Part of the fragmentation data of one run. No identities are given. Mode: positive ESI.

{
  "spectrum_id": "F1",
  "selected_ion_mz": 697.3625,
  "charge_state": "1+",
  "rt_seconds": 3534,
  "peak_list": [[305.2333, 16], [311.2443, 8], [323.2673, 100], [339.9455, 27], [599.5321, 7], [678.7534, 2], [680.2283, 75]]
}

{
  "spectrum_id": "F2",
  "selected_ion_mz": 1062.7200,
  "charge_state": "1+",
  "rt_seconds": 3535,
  "peak_list": [[412.2684, 26], [424.2258, 19], [435.2050, 7], [448.2051, 6], [449.3514, 6], [459.3275, 14], [460.2211, 10], [498.4078, 100], [641.7350, 7], [675.5786, 7], [722.2317, 9], [750.5585, 6], [772.8744, 6], [779.4686, 8], [794.5706, 8], [823.5695, 7], [873.6536, 7], [964.8281, 9], [990.8121, 10], [1020.2103, 12], [1024.5039, 5], [1044.8920, 50]]
}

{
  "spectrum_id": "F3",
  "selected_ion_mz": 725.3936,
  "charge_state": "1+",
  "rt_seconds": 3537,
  "peak_list": [[281.2685, 15], [339.6555, 5], [365.1827, 8], [409.1943, 5], [428.2790, 7], [439.3997, 6], [444.3155, 8], [483.2924, 14], [505.6165, 5], [563.6034, 46], [584.9344, 19], [602.5533, 8], [605.6902, 6], [609.7950, 6], [624.4478, 5], [627.6099, 100], [628.5219, 21], [681.6353, 11], [682.6134, 16], [683.5195, 9], [707.5880, 14], [717.6879, 11]]
}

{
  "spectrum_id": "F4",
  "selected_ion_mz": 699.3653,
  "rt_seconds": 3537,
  "peak_list": [[161.1632, 9], [221.1571, 5], [295.3047, 3], [303.0909, 6], [311.2845, 12], [323.3400, 56], [325.4042, 35], [340.2829, 11], [341.0036, 10], [342.0653, 46], [345.3723, 11], [558.4063, 7], [601.4797, 14], [613.6151, 6], [655.2085, 14], [656.5414, 9], [662.6438, 19], [679.7286, 9], [681.1154, 34], [682.3539, 100]]
}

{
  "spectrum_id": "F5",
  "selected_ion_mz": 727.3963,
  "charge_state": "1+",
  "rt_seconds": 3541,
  "peak_list": [[164.0282, 4], [284.3154, 17], [547.8416, 16], [564.5367, 16], [566.5487, 14], [612.1479, 34], [628.6729, 85], [629.5775, 100], [673.5869, 22], [683.9602, 8], [697.4152, 24], [701.3313, 36], [709.7495, 57], [710.5999, 11], [718.1957, 44]]
}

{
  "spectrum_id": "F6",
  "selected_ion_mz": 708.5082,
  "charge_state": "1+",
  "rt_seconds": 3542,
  "peak_list": [[435.5127, 23], [536.7205, 18], [541.4379, 14], [588.7786, 75], [610.6150, 100], [690.5568, 11], [699.2262, 52]]
}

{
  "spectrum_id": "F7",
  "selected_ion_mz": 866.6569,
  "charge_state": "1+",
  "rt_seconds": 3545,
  "peak_list": [[183.9522, 100], [524.4225, 3], [582.4317, 3], [681.4744, 3], [683.6677, 4]]
}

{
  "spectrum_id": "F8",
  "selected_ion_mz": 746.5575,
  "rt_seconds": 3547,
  "peak_list": [[183.9633, 30], [478.3557, 3], [605.6083, 100], [622.5410, 2], [648.6298, 5], [649.5966, 11], [737.9775, 2]]
}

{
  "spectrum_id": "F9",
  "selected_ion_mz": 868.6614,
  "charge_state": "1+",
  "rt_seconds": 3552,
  "peak_list": [[183.9639, 100], [184.9676, 27], [186.0041, 7], [207.9972, 4], [583.3802, 4], [584.3120, 4], [641.6602, 4], [661.7048, 6], [683.6772, 8], [685.4623, 2], [770.5795, 3], [781.5433, 6], [805.7570, 2], [809.3820, 2], [810.6763, 2]]
}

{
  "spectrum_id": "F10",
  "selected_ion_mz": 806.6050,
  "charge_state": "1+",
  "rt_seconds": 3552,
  "peak_list": [[184.0707, 6], [255.3224, 3], [390.3160, 18], [391.2999, 20], [417.3696, 5], [418.3976, 11], [419.3418, 7], [484.1969, 5], [497.3631, 100], [498.4398, 28], [551.3978, 28], [552.4685, 9], [579.5370, 4], [626.9314, 9], [627.6832, 28], [645.7637, 10], [646.5325, 4], [651.5205, 4], [666.7354, 13], [669.1843, 5], [710.4937, 4], [789.5042, 7]]
}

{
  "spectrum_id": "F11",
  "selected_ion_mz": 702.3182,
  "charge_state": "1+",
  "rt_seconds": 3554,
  "peak_list": [[95.0853, 5], [127.0614, 4], [145.1100, 4], [221.7691, 4], [292.2950, 7], [311.2563, 12], [313.2727, 67], [318.7253, 5], [339.2883, 100], [364.2598, 16], [390.2731, 7], [528.2535, 4], [661.8580, 5], [697.3396, 5], [702.3186, 94]]
}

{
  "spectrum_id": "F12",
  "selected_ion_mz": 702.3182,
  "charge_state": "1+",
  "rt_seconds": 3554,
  "peak_list": [[313.2453, 1], [339.3268, 5], [364.2884, 16], [390.2726, 11], [392.3287, 1], [684.4363, 5], [685.3946, 2], [702.3260, 100]]
}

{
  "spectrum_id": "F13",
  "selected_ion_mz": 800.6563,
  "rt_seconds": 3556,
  "peak_list": [[184.1259, 60], [264.2948, 17], [282.2310, 46], [350.9562, 17], [356.3665, 54], [437.3610, 33], [517.3357, 23], [529.9304, 32], [560.5652, 41], [602.8516, 52], [620.7539, 52], [638.1710, 48], [638.9495, 91], [651.5621, 15], [659.7521, 64], [677.6295, 41], [680.7130, 16], [741.8297, 42], [757.6667, 100], [758.6808, 38], [765.7061, 30], [784.0306, 18]]
}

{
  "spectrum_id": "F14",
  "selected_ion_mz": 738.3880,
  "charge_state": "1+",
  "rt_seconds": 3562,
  "peak_list": [[95.0855, 4], [97.1010, 4], [109.1009, 4], [111.1169, 3], [121.1011, 3], [146.9813, 49], [164.0073, 4], [184.0728, 100], [185.0766, 31], [186.0773, 33], [187.0806, 6], [264.2683, 11], [292.2992, 5], [294.3138, 7], [295.3177, 7], [361.2737, 3], [575.5494, 3], [591.5687, 12], [592.5732, 4], [613.5529, 5], [614.5527, 3], [640.4460, 3]]
}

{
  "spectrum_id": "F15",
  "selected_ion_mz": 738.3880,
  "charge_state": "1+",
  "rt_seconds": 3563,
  "peak_list": [[184.0511, 67], [185.0755, 19], [186.0447, 15], [378.3054, 10], [423.4972, 9], [482.4852, 9], [558.7751, 30], [591.6158, 100], [592.7064, 33], [597.5867, 66], [613.6789, 72], [614.6434, 51], [615.7177, 9], [623.4398, 9], [639.5900, 24], [640.4730, 15], [692.6108, 10], [695.4962, 48], [696.0999, 10], [719.7930, 12], [720.6587, 24], [721.4958, 15]]
}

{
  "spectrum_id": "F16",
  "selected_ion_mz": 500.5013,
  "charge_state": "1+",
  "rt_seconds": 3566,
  "peak_list": [[181.1030, 24], [219.0397, 56], [220.1041, 54], [348.2832, 55], [392.3261, 86], [482.1465, 27], [483.7159, 100]]
}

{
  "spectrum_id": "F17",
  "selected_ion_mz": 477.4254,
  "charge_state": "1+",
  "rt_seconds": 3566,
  "peak_list": [[95.0853, 13], [109.1011, 12], [154.0952, 4], [158.1158, 4], [159.8113, 4], [278.7578, 4], [278.8667, 4], [293.8472, 4], [336.8118, 4], [349.2496, 4], [364.9520, 4], [458.4752, 4], [477.4269, 100]]
}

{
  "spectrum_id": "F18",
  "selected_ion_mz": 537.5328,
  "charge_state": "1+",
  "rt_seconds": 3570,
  "peak_list": [[439.2001, 11], [447.4497, 4], [481.1480, 21], [520.6238, 6], [527.9668, 13], [537.5381, 100]]
}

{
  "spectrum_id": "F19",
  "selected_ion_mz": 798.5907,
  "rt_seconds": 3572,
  "peak_list": [[184.0986, 100], [443.4931, 9], [513.4324, 12], [530.1707, 10], [615.5936, 73], [616.7208, 49], [617.7302, 46], [618.7148, 50], [619.6295, 28], [635.8521, 15], [636.7296, 33], [657.8032, 24], [675.6201, 15], [700.7368, 12], [718.6311, 11], [739.7157, 67], [755.4019, 34], [756.0129, 16], [762.9167, 10], [769.1995, 16], [770.6194, 12], [780.6963, 78]]
}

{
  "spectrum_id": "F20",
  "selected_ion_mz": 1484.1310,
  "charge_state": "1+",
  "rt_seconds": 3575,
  "peak_list": [[389.2576, 4], [392.2431, 36], [466.4753, 3], [499.8189, 4], [512.3494, 4], [563.5062, 6], [639.6979, 8], [645.3561, 3], [704.6934, 14], [730.2837, 2], [750.9484, 4], [780.6514, 100], [781.4613, 4], [828.6964, 3], [833.7037, 3], [877.6049, 3], [954.9077, 14], [1030.7078, 13], [1212.5575, 3], [1342.8414, 4], [1401.0270, 3], [1425.1017, 3]]
}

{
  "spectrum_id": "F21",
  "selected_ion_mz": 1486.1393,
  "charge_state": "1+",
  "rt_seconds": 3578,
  "peak_list": [[389.3535, 13], [390.3692, 10], [392.2593, 34], [393.2428, 23], [394.3136, 7], [512.4271, 3], [563.6986, 3], [564.6334, 5], [639.6537, 6], [640.6474, 7], [641.6501, 4], [704.6150, 12], [705.6345, 17], [706.6289, 8], [763.7732, 3], [780.5975, 39], [781.6075, 100], [782.6141, 44], [955.5063, 9], [956.9559, 8], [1031.9774, 6], [1032.9495, 10]]
}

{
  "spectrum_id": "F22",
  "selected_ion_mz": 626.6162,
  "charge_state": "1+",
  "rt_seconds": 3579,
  "peak_list": [[156.0751, 14], [159.1381, 10], [164.9990, 11], [235.1671, 26], [269.2963, 23], [270.1442, 15], [280.2816, 17], [288.1996, 16], [310.1638, 10], [314.3577, 26], [316.3037, 11], [325.2231, 21], [339.3525, 87], [340.2924, 60], [395.3457, 15], [436.4357, 9], [444.5154, 12], [470.3362, 18], [500.5164, 16], [526.4975, 14], [581.6211, 57], [608.4364, 100]]
}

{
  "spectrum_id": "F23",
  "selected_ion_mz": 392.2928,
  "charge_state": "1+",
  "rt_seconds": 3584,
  "peak_list": [[294.3153, 100], [295.3186, 50], [392.2921, 91]]
}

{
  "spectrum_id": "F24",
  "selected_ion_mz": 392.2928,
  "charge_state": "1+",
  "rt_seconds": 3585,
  "peak_list": [[294.2893, 22], [295.2805, 100]]
}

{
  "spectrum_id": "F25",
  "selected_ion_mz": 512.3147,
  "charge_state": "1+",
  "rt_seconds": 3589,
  "peak_list": [[163.1736, 5], [191.0981, 3], [199.8909, 3], [231.1493, 5], [259.2609, 3], [297.2695, 13], [313.1866, 2], [315.1411, 10], [358.2908, 7], [373.1377, 5], [389.3242, 6], [399.1794, 9], [469.3412, 100], [470.2910, 8], [493.2835, 3], [494.6944, 3], [495.5693, 7]]
}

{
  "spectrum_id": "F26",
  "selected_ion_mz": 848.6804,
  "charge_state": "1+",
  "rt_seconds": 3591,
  "peak_list": [[104.1378, 6], [115.1532, 7], [124.9995, 8], [125.0318, 6], [167.9794, 23], [184.0727, 100], [199.7610, 6], [222.9357, 6], [277.1619, 7], [308.6976, 7], [309.1493, 6], [401.2265, 7], [408.3171, 7], [464.2482, 7], [545.1135, 6], [716.4462, 7], [755.1096, 6], [801.6509, 6]]
}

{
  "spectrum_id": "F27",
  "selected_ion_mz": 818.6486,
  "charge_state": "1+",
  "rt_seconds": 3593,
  "peak_list": [[184.0291, 100], [185.0121, 24], [186.0332, 10], [633.5992, 3], [677.6671, 3], [775.6057, 7]]
}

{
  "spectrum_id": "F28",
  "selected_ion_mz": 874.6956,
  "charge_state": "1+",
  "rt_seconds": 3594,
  "peak_list": [[260.0324, 36], [340.1158, 24], [409.3072, 16], [437.2768, 24], [450.5419, 22], [452.5327, 30], [492.1743, 17], [493.4764, 20], [620.6166, 39], [632.6992, 12], [633.7340, 12], [673.5535, 35], [689.8617, 33], [727.6420, 16], [733.5326, 13], [744.4852, 31], [763.9913, 30], [788.7383, 15], [811.8917, 13], [814.7250, 48], [815.6565, 29], [856.7357, 100]]
}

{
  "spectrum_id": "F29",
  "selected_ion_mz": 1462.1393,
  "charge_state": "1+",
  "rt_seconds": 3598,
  "peak_list": [[339.3060, 9], [340.3229, 8], [364.3016, 9], [390.3699, 3], [392.2823, 33], [393.3228, 13], [394.3943, 4], [565.6347, 4], [589.6418, 9], [590.7300, 8], [591.6161, 9], [714.6235, 5], [729.6819, 4], [730.6372, 48], [731.6135, 100], [732.5770, 41], [953.9283, 6], [954.9438, 6], [980.7665, 9], [981.9994, 25], [982.9198, 19], [1321.2181, 4]]
}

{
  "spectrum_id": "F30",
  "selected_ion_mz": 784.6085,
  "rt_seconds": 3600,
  "peak_list": [[95.0851, 4], [99.1170, 3], [135.0613, 2], [146.9813, 16], [184.0727, 100], [185.0761, 11], [207.9993, 4], [225.9290, 2], [264.2685, 8], [265.2715, 5], [358.3029, 3], [359.3125, 6], [360.3131, 3], [579.5291, 3], [601.5132, 10], [625.2501, 2], [641.5810, 8], [642.5888, 11], [643.5912, 92], [686.5588, 5], [725.5025, 5], [784.6042, 5]]
}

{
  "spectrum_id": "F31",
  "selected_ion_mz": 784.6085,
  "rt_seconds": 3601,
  "peak_list": [[184.0349, 8], [294.2918, 4], [302.1416, 6], [336.2834, 8], [488.3658, 7], [526.4928, 8], [546.3760, 6], [587.8708, 5], [592.5844, 13], [602.6398, 11], [603.8460, 46], [604.6000, 100], [606.6998, 16], [620.6837, 7], [621.8074, 18], [622.6056, 82], [643.6581, 22], [664.6255, 9], [686.6522, 21], [725.5348, 23], [766.6722, 10], [784.6085, 12]]
}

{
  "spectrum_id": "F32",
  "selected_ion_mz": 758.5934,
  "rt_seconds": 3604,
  "peak_list": [[109.1009, 3], [184.0727, 86], [292.2996, 3], [293.3048, 4], [294.3130, 6], [339.2911, 3], [340.2919, 5], [341.2987, 3], [367.3197, 56], [368.3230, 100], [369.3257, 64], [390.2761, 11], [391.2780, 15], [392.2806, 8], [740.5831, 3]]
}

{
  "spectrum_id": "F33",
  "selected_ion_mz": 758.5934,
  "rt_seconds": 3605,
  "peak_list": [[169.0048, 24], [223.1827, 23], [367.2952, 32], [368.3076, 21], [390.3918, 21], [392.2639, 33], [420.1572, 8], [491.3067, 68], [503.4243, 16], [661.6467, 100], [669.5338, 32], [739.6270, 63], [740.6694, 19], [758.5896, 52]]
}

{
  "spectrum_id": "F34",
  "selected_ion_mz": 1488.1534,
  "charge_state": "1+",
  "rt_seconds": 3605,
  "peak_list": [[339.3653, 12], [390.3832, 35], [391.3253, 21], [392.3816, 16], [565.8323, 13], [615.6827, 17], [616.5439, 14], [641.6164, 19], [731.4794, 100], [732.5928, 38], [739.6616, 16], [756.5830, 18], [757.7049, 77], [758.6696, 78], [837.5424, 28], [861.8593, 14], [979.9283, 27], [1006.9054, 13], [1009.2051, 23], [1099.7507, 12], [1104.0740, 14], [1446.2499, 12]]
}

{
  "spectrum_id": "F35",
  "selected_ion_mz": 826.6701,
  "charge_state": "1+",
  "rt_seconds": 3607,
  "peak_list": [[91.0537, 2], [93.0698, 2], [95.0853, 6], [97.1008, 4], [109.1008, 4], [120.9657, 10], [121.1010, 3], [123.1163, 2], [131.0854, 3], [164.0074, 11], [184.0727, 100], [185.0767, 7], [186.0762, 2], [335.3297, 3], [487.2254, 5], [663.5535, 2], [683.5891, 3], [684.6007, 5], [685.6090, 46], [783.5254, 13]]
}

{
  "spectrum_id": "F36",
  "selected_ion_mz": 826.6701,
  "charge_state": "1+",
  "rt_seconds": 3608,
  "peak_list": [[683.6565, 7], [684.6827, 12], [685.6705, 100], [686.3850, 3], [783.5768, 17], [784.4990, 3], [808.6442, 15]]
}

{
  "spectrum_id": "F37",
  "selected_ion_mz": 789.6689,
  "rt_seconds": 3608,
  "peak_list": [[184.0852, 100], [185.1180, 17], [746.3909, 12], [771.6241, 18]]
}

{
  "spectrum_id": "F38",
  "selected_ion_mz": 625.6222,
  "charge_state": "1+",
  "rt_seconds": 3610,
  "peak_list": [[158.9844, 15], [202.0286, 11], [263.3022, 17], [269.2619, 16], [287.3084, 17], [340.3495, 15], [354.9679, 11], [368.3742, 17], [369.0537, 24], [370.1565, 23], [377.2710, 11], [440.4716, 11], [517.4493, 12], [527.7654, 15], [551.6435, 12], [565.0891, 11], [566.5092, 28], [567.6546, 89], [589.4692, 13], [597.4088, 16], [607.6855, 100], [608.4142, 17]]
}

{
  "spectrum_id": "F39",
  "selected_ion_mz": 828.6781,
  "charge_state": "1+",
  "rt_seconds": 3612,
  "peak_list": [[184.0603, 7], [648.7524, 4], [651.6349, 2], [666.7379, 5], [684.9110, 4], [685.6816, 9], [686.7253, 7], [687.6075, 42], [705.6982, 4], [768.8403, 3], [769.6350, 11], [785.5692, 46], [786.3910, 3], [810.6821, 100], [811.8516, 5], [819.7482, 2]]
}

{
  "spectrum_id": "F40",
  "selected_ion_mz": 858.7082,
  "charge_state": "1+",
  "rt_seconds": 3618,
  "peak_list": [[92.0954, 4], [139.8225, 5], [199.1022, 4], [207.9968, 8], [244.8665, 5], [252.2685, 14], [264.2679, 100], [316.0733, 4], [346.3294, 4], [356.3525, 5], [364.7761, 5], [430.0410, 5], [590.5868, 9], [602.5810, 32], [620.5737, 13], [634.7499, 5], [713.0240, 4]]
}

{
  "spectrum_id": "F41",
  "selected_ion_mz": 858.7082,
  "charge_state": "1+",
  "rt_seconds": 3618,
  "peak_list": [[620.6527, 12], [638.6938, 5], [673.6411, 7], [771.5212, 3], [782.6648, 100], [800.6996, 16]]
}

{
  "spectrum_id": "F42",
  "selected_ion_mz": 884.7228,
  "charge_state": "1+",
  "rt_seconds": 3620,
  "peak_list": [[105.0054, 4], [148.0331, 5], [184.0749, 5], [206.1050, 4], [211.0430, 4], [252.2678, 21], [264.2674, 100], [282.2785, 11], [435.7735, 4], [442.5081, 4], [479.2983, 4], [517.2222, 5], [566.2783, 5], [616.5967, 8], [628.6037, 24], [646.6037, 12], [842.6964, 6]]
}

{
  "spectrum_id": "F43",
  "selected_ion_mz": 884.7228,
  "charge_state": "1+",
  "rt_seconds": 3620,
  "peak_list": [[646.7389, 12], [664.6451, 5], [808.7224, 100], [826.7742, 12]]
}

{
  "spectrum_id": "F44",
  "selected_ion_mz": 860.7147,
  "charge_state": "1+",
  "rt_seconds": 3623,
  "peak_list": [[339.3343, 3], [621.7861, 7], [622.6110, 8], [639.6779, 3], [640.7750, 3], [652.5963, 3], [675.7108, 7], [762.6561, 3], [773.6838, 12], [783.7745, 13], [784.6522, 100], [785.4751, 5], [802.1384, 5], [802.8896, 12], [828.0023, 4], [842.7679, 5]]
}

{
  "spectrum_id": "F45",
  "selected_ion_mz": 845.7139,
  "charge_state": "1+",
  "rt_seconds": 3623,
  "peak_list": [[124.9994, 3], [184.0727, 100], [185.0764, 29], [186.0771, 19]]
}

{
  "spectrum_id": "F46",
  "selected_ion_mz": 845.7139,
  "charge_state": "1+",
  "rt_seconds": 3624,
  "peak_list": [[184.0630, 100], [184.9675, 49], [186.1848, 91], [402.4128, 18], [466.7352, 37], [470.4429, 19], [487.2615, 16], [489.1861, 24], [507.6819, 68], [589.6118, 64], [646.8870, 25], [664.5575, 32], [683.4858, 40], [684.6421, 28], [713.7052, 32], [733.7677, 39], [747.6747, 40], [759.6573, 33], [827.9352, 23]]
}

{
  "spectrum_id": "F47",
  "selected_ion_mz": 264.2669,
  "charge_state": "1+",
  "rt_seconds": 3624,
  "peak_list": [[82.0642, 5], [123.1091, 5], [146.0940, 5], [166.1815, 8], [176.2260, 3], [177.1030, 20], [200.0070, 8], [204.0989, 6], [205.2274, 5], [206.2036, 5], [217.1474, 8], [222.1230, 6], [246.2213, 100], [247.2277, 77]]
}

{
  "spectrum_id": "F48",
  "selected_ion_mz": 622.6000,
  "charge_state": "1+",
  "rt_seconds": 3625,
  "peak_list": [[93.0696, 3], [95.0853, 4], [109.1009, 3], [121.1009, 4], [122.1042, 2], [135.1166, 4], [136.1195, 2], [252.2677, 21], [253.2710, 26], [254.2747, 10], [264.2678, 74], [265.2711, 100], [266.2743, 40], [282.2784, 17], [283.2816, 25], [284.2845, 12], [357.3551, 2], [592.5932, 4], [604.5926, 17], [622.6029, 14]]
}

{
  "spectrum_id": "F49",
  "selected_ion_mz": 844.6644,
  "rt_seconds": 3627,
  "peak_list": [[183.9700, 100], [184.9765, 35], [186.0428, 7], [466.3825, 4], [503.4592, 3], [506.3580, 10], [579.6018, 4], [659.5981, 4], [703.5968, 4], [763.5756, 2], [788.4037, 3], [801.2822, 5], [801.9005, 2], [826.7051, 6]]
}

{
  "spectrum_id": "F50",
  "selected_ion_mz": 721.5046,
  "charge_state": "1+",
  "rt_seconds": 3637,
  "peak_list": [[184.0753, 100], [211.1297, 15], [245.2451, 14], [383.4075, 21], [433.2194, 16], [457.2949, 15], [464.3471, 14], [497.6059, 25], [533.2227, 25], [577.6121, 32], [578.5753, 15], [580.7075, 26], [592.7562, 34], [593.7067, 23], [623.5245, 59], [632.7191, 13], [657.7148, 19], [661.4821, 20], [675.7745, 69], [676.7919, 35], [684.4656, 23], [703.7781, 90]]
}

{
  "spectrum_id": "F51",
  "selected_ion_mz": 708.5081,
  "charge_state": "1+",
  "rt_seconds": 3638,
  "peak_list": [[283.3536, 20], [287.9475, 16], [321.1706, 16], [341.1870, 37], [369.6777, 11], [433.3487, 17], [440.6751, 14], [443.3546, 16], [466.3801, 15], [470.1649, 13], [475.5097, 13], [519.6523, 18], [589.6688, 31], [610.7717, 18], [617.8626, 24], [650.6116, 29], [663.6638, 100], [665.6106, 19], [678.3688, 19], [679.8695, 24], [689.7592, 33], [690.7327, 19]]
}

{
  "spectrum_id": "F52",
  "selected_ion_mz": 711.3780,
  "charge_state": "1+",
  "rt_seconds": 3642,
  "peak_list": [[319.3611, 19], [336.7402, 5], [337.3550, 100], [339.9838, 22], [591.7869, 4], [612.7555, 2], [613.5944, 4], [664.9146, 4], [665.5376, 14], [666.4673, 15], [693.0602, 6], [694.2941, 74]]
}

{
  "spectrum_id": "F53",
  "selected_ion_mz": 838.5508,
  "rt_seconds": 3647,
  "peak_list": [[653.5489, 11], [655.5178, 19], [779.5582, 100]]
}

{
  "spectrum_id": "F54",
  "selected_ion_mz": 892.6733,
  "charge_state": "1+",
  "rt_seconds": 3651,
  "peak_list": [[183.9758, 100], [526.3214, 3], [606.6379, 4], [707.7188, 6], [832.6980, 10], [833.6470, 9], [874.5939, 3]]
}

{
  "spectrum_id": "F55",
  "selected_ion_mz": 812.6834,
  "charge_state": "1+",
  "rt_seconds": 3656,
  "peak_list": [[91.0281, 2], [120.9658, 14], [123.8337, 3], [146.9810, 11], [184.0726, 80], [185.0769, 5], [207.9972, 100], [246.2854, 3], [262.2480, 3], [263.2579, 4], [265.2706, 3], [273.0081, 3], [349.0632, 2], [408.9715, 2], [450.2395, 2], [605.5435, 20], [607.5521, 3], [627.5331, 6], [629.5314, 3], [658.6519, 2]]
}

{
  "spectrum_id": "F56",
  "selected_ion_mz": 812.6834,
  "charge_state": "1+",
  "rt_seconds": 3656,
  "peak_list": [[184.0030, 5], [207.9935, 10], [605.5712, 8], [627.6140, 30], [630.7130, 3], [631.7139, 4], [632.6592, 8], [650.7672, 3], [671.7469, 6], [714.4604, 11], [725.5398, 11], [753.6377, 14], [769.5806, 4], [794.6936, 100], [795.6211, 2]]
}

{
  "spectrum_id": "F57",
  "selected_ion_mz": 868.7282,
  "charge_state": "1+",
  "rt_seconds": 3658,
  "peak_list": [[183.9913, 17], [630.6642, 16], [648.7158, 10], [683.7734, 2], [792.7150, 100], [810.6506, 55]]
}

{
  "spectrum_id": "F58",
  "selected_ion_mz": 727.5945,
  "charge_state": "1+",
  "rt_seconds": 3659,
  "peak_list": [[281.3155, 12], [364.4168, 29], [391.4346, 13], [433.3605, 14], [487.7289, 13], [513.8036, 12], [547.6518, 36], [565.7072, 12], [586.7239, 57], [607.1791, 16], [626.3730, 15], [627.4200, 20], [629.6432, 86], [647.6293, 16], [664.6394, 38], [674.7019, 16], [682.6527, 49], [683.4706, 41], [684.5673, 100], [709.7955, 86], [710.6415, 14], [718.6754, 14]]
}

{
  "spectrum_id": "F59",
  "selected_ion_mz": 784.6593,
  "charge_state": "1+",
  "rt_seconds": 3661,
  "peak_list": [[95.0852, 4], [135.1155, 2], [146.9816, 15], [184.0727, 100], [185.0760, 8], [186.0780, 2], [252.2680, 5], [253.2708, 2], [264.2674, 17], [265.2712, 16], [266.2740, 4], [282.2789, 3], [391.3175, 3], [392.3214, 6], [393.3258, 3], [579.5333, 5], [601.5171, 7]]
}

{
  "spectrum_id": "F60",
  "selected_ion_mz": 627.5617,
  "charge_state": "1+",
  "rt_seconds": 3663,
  "peak_list": [[147.0974, 10], [149.1107, 5], [171.1732, 6], [189.0453, 8], [197.0947, 4], [201.0394, 5], [224.2718, 7], [239.2926, 11], [262.0814, 6], [269.2619, 14], [273.2717, 6], [287.1448, 4], [313.2817, 13], [315.0421, 9], [339.3105, 21], [341.3156, 100], [353.3251, 11], [371.4238, 13], [395.2678, 6], [446.4614, 6], [571.6510, 8], [610.0452, 15]]
}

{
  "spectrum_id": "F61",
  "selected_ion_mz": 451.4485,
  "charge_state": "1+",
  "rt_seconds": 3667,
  "peak_list": [[359.3774, 5], [361.4086, 3], [377.4054, 14], [379.3955, 3], [397.4349, 100]]
}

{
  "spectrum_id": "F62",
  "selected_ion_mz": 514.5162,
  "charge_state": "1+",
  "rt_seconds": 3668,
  "peak_list": [[185.1668, 18], [220.2779, 14], [254.1610, 14], [275.3418, 11], [283.3377, 14], [288.0659, 10], [312.3727, 10], [353.3245, 12], [368.1662, 19], [388.2420, 15], [394.7875, 10], [405.9350, 23], [407.1609, 12], [450.3706, 21], [451.7057, 38], [454.4344, 12], [466.3835, 25], [470.5339, 24], [472.5161, 17], [478.5757, 100], [480.3603, 20], [497.3178, 24]]
}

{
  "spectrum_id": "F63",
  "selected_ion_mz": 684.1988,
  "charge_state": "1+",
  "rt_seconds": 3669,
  "peak_list": [[149.0445, 33], [167.0550, 7], [207.0319, 2], [221.0838, 37], [223.0629, 6], [225.0423, 31], [239.0943, 18], [281.0503, 11], [285.0089, 23], [295.1024, 3], [299.0609, 16], [324.9857, 2], [341.0168, 62], [355.0692, 59], [359.0276, 100], [400.9836, 10], [415.0357, 2], [418.9946, 6], [429.0878, 35], [475.0020, 6]]
}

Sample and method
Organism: Mus musculus
Mass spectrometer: LTQ Orbitrap Velos
Preparation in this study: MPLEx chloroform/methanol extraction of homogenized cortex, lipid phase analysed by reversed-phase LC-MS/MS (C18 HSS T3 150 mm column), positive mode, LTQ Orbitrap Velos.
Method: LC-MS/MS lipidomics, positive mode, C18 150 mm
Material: brain cortex
Time: 2 days
Strain: C57BL/6J
Treatment: West Nile virus E218A mutant
Extract: MPLEx chloroform/methanol, lipid phase
Project: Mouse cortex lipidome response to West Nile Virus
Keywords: omics, lipidomics, WNV
